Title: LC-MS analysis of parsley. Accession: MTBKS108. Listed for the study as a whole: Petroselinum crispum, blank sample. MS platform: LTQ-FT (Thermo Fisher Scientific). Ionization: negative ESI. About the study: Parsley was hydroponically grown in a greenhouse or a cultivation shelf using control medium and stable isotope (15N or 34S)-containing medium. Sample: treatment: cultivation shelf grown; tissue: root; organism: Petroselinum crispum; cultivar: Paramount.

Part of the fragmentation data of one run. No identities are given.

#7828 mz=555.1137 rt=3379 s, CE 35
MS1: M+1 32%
strong (>30%): 193.0594
medium (5-30%): 519.4439 511.4367 510.2549 379.2227 361.0786
weak (<5%): 317.1384 245.1862 229.1447

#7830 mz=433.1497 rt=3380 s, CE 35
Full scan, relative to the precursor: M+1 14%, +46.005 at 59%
strong (>30%): 415.3006 389.1711 388.3704 387.2487 368.9076 339.2350
medium (5-30%): 414.3568 351.1146 304.1744 296.2063 281.3294 231.0389 227.1595 184.9293

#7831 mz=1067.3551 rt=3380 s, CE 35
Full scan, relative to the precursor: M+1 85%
strong (>30%): 1037.4214
medium (5-30%): 1049.3345 887.4083 709.2411 691.3811 679.3580

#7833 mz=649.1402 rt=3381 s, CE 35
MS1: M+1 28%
strong (>30%): 605.2435
medium (5-30%): 604.6424 587.2874 547.3222 375.2921

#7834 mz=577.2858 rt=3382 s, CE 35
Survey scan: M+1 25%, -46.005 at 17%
strong (>30%): 531.3756
medium (5-30%): 559.5074 533.4499 373.0862
weak (<5%): 491.0778 413.3331 258.2966 239.2135

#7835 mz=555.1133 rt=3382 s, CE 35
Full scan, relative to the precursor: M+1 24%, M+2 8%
strong (>30%): 379.1698 193.0798
medium (5-30%): 537.2456 525.1835 519.3220 511.2191 469.3388 433.3320 360.9027 317.0336 273.1233 245.2056 229.1449
weak (<5%): 493.3322

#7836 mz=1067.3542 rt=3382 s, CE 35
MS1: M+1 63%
strong (>30%): 1037.4404
medium (5-30%): 1049.4296 709.3497 679.3729
weak (<5%): 887.3604 691.1491

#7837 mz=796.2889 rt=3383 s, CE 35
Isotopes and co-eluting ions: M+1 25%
strong (>30%): 778.4236 667.4151 504.2111
medium (5-30%): 777.7733 764.2162 762.4776 752.5711 751.7359 734.4853 538.3349 486.3121 452.1553 375.1128 288.0508

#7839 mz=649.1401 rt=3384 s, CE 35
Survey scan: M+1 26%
strong (>30%): 605.3184
medium (5-30%): 631.3566 375.3274 272.0892
weak (<5%): 630.2304 291.0645

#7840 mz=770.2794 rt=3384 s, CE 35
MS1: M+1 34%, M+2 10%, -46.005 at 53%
strong (>30%): 738.2195 306.1761
medium (5-30%): 752.3655 734.3834 726.2516 720.2682 708.3957 702.2711 694.1229 678.3073 546.2425 457.2762 439.3482 431.3088

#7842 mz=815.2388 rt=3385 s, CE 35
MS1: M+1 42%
strong (>30%): 797.4260 796.3047 771.0584 632.4105 539.2894 538.3580 504.3149
medium (5-30%): 753.4240 652.6784 545.3714 506.2345 505.3575 486.2684 361.2067

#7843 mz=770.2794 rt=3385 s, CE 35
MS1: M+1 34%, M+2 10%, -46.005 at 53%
strong (>30%): 740.3239
medium (5-30%): 728.3796 722.5818 721.9337 704.4330 634.1194 606.3804 588.2292 587.3235 306.1633
weak (<5%): 431.3565 272.2585

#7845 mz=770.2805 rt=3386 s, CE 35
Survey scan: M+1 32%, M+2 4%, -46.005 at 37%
strong (>30%): 738.2712 306.1772
medium (5-30%): 752.3330 734.3751 726.2679 720.2828 710.3718 702.4267 694.3364 678.3054 676.3820 546.1743 457.3398 431.2593

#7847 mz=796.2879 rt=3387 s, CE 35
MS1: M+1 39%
strong (>30%): 778.2432 504.2288 486.2484 375.2181
medium (5-30%): 762.3618 752.3452 751.3648 744.3093 667.2989 538.2384 470.2231 468.2642 452.2577 442.2502

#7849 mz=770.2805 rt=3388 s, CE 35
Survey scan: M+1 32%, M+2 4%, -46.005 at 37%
strong (>30%): 740.2072 722.2840
medium (5-30%): 739.4509 704.2886 677.7728 634.1237 588.3288 587.2738 307.1722 306.1322
weak (<5%): 728.1819 680.1230 678.4418 606.1967

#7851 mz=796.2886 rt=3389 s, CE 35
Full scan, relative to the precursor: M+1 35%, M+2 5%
strong (>30%): 778.2971 504.2076 486.1884 375.2005
medium (5-30%): 779.3189 763.4603 762.3319 744.3013 667.2605 538.1896 505.2853 470.3753 452.1523 323.1486

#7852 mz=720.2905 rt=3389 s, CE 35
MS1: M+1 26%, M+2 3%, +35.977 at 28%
strong (>30%): 702.1340 447.2531 306.0947 272.1345
medium (5-30%): 688.3907 676.3959 675.3688 415.2849 372.2835 254.1492
weak (<5%): 591.1925 516.3296 381.3674

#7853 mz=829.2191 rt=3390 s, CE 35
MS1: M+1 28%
strong (>30%): 810.3920 785.1454
medium (5-30%): 811.4000 797.4570 796.3784 791.4149 785.9188 776.4380 741.1769 699.4288 642.3306 538.2631 505.4397 487.2419

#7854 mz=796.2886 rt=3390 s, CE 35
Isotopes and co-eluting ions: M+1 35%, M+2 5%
strong (>30%): 780.3721 779.3354 538.2576 506.3593 505.2823 504.2341 487.3116 486.1513 375.1450
medium (5-30%): 763.4241 745.2941 539.2205 470.2160 376.1574

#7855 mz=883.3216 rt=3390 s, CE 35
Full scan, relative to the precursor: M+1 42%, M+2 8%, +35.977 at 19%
strong (>30%): 625.2932
medium (5-30%): 865.2546 839.5349 838.8569 607.1756 538.2040 504.2213 486.2982
weak (<5%): 520.1285 496.2233

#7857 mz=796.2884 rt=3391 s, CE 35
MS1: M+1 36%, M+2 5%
strong (>30%): 778.2677 504.1931 486.2241 375.2610
medium (5-30%): 779.3792 762.3481 744.2457 667.4298 538.2567 505.2366 487.2954 470.2222 452.2079 323.1766

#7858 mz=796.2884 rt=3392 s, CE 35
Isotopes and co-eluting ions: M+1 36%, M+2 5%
strong (>30%): 780.3572 779.3282 506.2150 505.2946 504.2390 486.2216 375.1520
medium (5-30%): 763.3686 745.4429 668.3076 540.1746 538.1559 487.2333 376.1301

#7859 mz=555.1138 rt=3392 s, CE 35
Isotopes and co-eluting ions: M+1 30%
strong (>30%): 513.2498
weak (<5%): 511.3065

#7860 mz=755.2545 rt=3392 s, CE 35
strong (>30%): 738.2739 720.2124 580.3588
medium (5-30%): 712.4254 694.3205 305.9959 304.0462
weak (<5%): 737.3339 562.4221 483.3365 451.1483 254.1441

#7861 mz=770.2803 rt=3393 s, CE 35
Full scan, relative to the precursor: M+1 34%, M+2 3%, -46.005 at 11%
strong (>30%): 739.1693 721.3914 587.2759 306.1978
medium (5-30%): 753.3890 727.2413 709.2662 703.2586 679.3690 605.2511 563.3046 545.4261 432.2658 307.1235

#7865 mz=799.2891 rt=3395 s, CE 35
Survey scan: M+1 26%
strong (>30%): 781.2828 780.2740 764.3689 540.2900 506.2440 505.2585 504.1616 488.1990 486.2428 375.1327
medium (5-30%): 669.3286 538.2207 507.2810 377.1788

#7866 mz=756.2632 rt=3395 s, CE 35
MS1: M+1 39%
strong (>30%): 738.2314 720.2955 580.2391
medium (5-30%): 712.1917 694.2556 483.3606 451.2932 403.2129 304.1410 272.2257
weak (<5%): 724.2723 693.2820 582.5197 306.1047

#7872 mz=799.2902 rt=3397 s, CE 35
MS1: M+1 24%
strong (>30%): 781.2855 780.3340 507.3647 506.2415 505.2319 504.2186 488.2636
medium (5-30%): 746.4444 540.2682 538.2410 487.2276 486.2238 377.2599 375.1745

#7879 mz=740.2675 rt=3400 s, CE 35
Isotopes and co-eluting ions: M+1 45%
strong (>30%): 722.1377 704.2259 564.3558 306.1581
medium (5-30%): 696.2355 692.3229 680.1456 678.2977 662.5007 640.3094 622.3495 610.3963 307.1132 254.2363

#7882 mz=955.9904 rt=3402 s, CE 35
strong (>30%): 793.5282
medium (5-30%): 794.5473 731.5525 613.5254 523.4847

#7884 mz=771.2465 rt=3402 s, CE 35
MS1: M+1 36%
strong (>30%): 545.3223
medium (5-30%): 738.3204 501.3373 306.1273 269.0497
weak (<5%): 739.3604 563.3395

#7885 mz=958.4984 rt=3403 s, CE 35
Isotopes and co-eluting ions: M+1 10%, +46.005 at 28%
strong (>30%): 796.5427 795.5178 794.5037
medium (5-30%): 793.5145 733.4810 616.5693 615.5401 614.6771 525.7394 524.5019
weak (<5%): 523.5578

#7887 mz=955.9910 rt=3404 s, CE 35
strong (>30%): 793.5211
medium (5-30%): 794.5537 613.5440 523.5000
weak (<5%): 731.6043

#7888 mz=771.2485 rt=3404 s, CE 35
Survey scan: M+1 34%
strong (>30%): 545.2424 269.1223
medium (5-30%): 738.1592 563.2192
weak (<5%): 739.2094 501.3273

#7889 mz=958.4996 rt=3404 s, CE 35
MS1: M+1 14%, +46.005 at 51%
strong (>30%): 796.6059 795.5204 794.4266
medium (5-30%): 734.6481 615.5102 614.6235 525.4904 524.4573
weak (<5%): 733.6194

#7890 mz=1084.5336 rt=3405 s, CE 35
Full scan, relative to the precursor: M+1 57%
strong (>30%): 1066.3557 1054.4653 1048.3735 996.5901
medium (5-30%): 1084.5376 1052.7195 1024.4791 983.1433 934.3652 890.9192 791.0500 726.3890 564.2477
weak (<5%): 504.1396

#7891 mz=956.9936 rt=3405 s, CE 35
strong (>30%): 794.5478 793.6700
medium (5-30%): 795.5732 614.5430 524.4926
weak (<5%): 732.7363 523.5370

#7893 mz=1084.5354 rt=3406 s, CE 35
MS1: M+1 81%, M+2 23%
strong (>30%): 1066.3912 1054.2810 1040.4674
medium (5-30%): 1048.0447 964.6366 955.4969 943.9347 921.6650 797.5129 708.1860 687.6440 563.2811 538.2470 473.1942

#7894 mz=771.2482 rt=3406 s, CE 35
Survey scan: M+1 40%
strong (>30%): 546.3068 545.2246 269.0690
medium (5-30%): 754.2331 739.7189 501.3582 270.0845

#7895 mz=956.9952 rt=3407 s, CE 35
strong (>30%): 794.5085
medium (5-30%): 795.5700 793.5707 614.4898 524.4844
weak (<5%): 732.5456 523.4481

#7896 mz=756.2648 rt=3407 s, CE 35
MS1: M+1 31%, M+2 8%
strong (>30%): 739.4089 721.3923 581.2778
medium (5-30%): 738.7749 725.2433 713.3279 709.3599 639.4969 580.3503 481.2214 452.2545 403.4267 306.2870 304.2331

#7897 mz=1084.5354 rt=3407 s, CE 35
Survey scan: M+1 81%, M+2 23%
strong (>30%): 1067.5076
medium (5-30%): 1062.8578 1057.7466 1047.5613 1043.0283 1041.4172 1035.4375 965.0094 939.2496 834.1843 803.2769 791.6786 608.4181 519.0640

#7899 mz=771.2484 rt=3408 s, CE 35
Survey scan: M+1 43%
strong (>30%): 546.2139 545.1929 269.0656
medium (5-30%): 754.2487 740.1674 564.4127 563.2358 501.3375 270.1210

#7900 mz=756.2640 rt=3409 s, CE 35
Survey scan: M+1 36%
strong (>30%): 739.2842 721.3793 581.3179 580.1722
medium (5-30%): 738.3892 720.4802 713.5004 709.3181 695.2690 563.4321 481.3893 452.2255 306.1635 304.1539

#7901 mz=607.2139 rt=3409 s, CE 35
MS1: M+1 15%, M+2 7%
strong (>30%): 589.2761 565.3163 564.1971 563.1849 547.4273 519.0491 431.1270 409.1816 270.0366 269.0088
medium (5-30%): 546.3072 544.9946 475.3427 196.9880

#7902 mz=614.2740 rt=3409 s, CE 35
strong (>30%): 596.2891 570.3315 320.1081 306.2281 288.0414
medium (5-30%): 595.4276 582.9625 569.4554 417.2113 407.4648 308.2574 274.9985 272.2728 254.0567

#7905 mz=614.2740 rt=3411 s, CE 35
strong (>30%): 596.3372 306.1432 288.1455
medium (5-30%): 605.3350 595.7162 582.3840 570.1115 568.2723 561.3388 341.3959 320.2088 275.2648 272.1505 254.1303

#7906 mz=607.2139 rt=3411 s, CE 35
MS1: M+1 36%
strong (>30%): 565.3887 564.4471 563.1376 547.2749 546.1851 474.4008 431.1562 409.1085 271.3270 270.0970 269.0964
medium (5-30%): 589.5294 588.9138 391.4440

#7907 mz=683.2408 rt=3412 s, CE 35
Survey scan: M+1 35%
strong (>30%): 665.1691 554.3597 272.1866 254.1361
medium (5-30%): 639.4922 638.8190 621.1647 518.4677 410.0526 364.2969 306.0917 289.0371 265.2872 210.1530

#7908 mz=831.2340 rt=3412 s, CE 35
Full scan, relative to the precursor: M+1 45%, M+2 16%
strong (>30%): 787.3569
medium (5-30%): 813.2822
weak (<5%): 786.2680

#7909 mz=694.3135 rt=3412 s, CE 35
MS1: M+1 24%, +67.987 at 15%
strong (>30%): 565.2758 531.3853
medium (5-30%): 676.3367 594.4012 546.2711 462.2330 421.2778 272.1425 254.1404
weak (<5%): 455.1775

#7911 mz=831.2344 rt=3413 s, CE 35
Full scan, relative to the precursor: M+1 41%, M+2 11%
strong (>30%): 787.2625
weak (<5%): 813.4808

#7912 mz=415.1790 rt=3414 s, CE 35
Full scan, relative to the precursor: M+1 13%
strong (>30%): 397.2105 309.0707 291.2340 261.2007 257.2717 251.1547 221.1798 219.1453 217.2259 136.9739 135.8565
medium (5-30%): 269.1690 259.2112 149.0042

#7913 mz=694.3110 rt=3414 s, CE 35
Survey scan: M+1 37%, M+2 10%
strong (>30%): 565.2664 531.4085
medium (5-30%): 676.2856 546.2677 487.3630 462.2189 421.3188 272.1189 254.0593
weak (<5%): 650.4853

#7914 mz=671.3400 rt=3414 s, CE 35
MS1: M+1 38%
strong (>30%): 627.2913 583.4675 509.4355
medium (5-30%): 653.3102 463.5583
weak (<5%): 609.3937 253.0433

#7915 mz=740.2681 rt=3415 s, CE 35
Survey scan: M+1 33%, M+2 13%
strong (>30%): 722.2119 704.4029
medium (5-30%): 692.4146 686.3866 662.3327 640.3834 564.3561
weak (<5%): 622.3461

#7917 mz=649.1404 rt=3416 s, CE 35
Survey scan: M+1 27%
strong (>30%): 605.1967
medium (5-30%): 631.3139

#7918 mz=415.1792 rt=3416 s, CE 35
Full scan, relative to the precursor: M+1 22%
strong (>30%): 309.1973 291.1998 261.1781 257.1980 251.1721 221.1608 219.1277 217.0866 137.0045
medium (5-30%): 397.2287 269.1306 259.2621 149.1151 136.0379

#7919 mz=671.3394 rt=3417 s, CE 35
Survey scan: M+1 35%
strong (>30%): 627.2692 583.4380 509.4749
medium (5-30%): 463.3555 253.0744
weak (<5%): 653.4603

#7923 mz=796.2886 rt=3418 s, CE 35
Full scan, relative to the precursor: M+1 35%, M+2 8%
strong (>30%): 778.2598 504.2997
medium (5-30%): 762.4265 752.4846 744.4352 667.2914 538.2487 520.3253 486.3235 470.3029 452.2006 383.2833 375.2003 254.0864
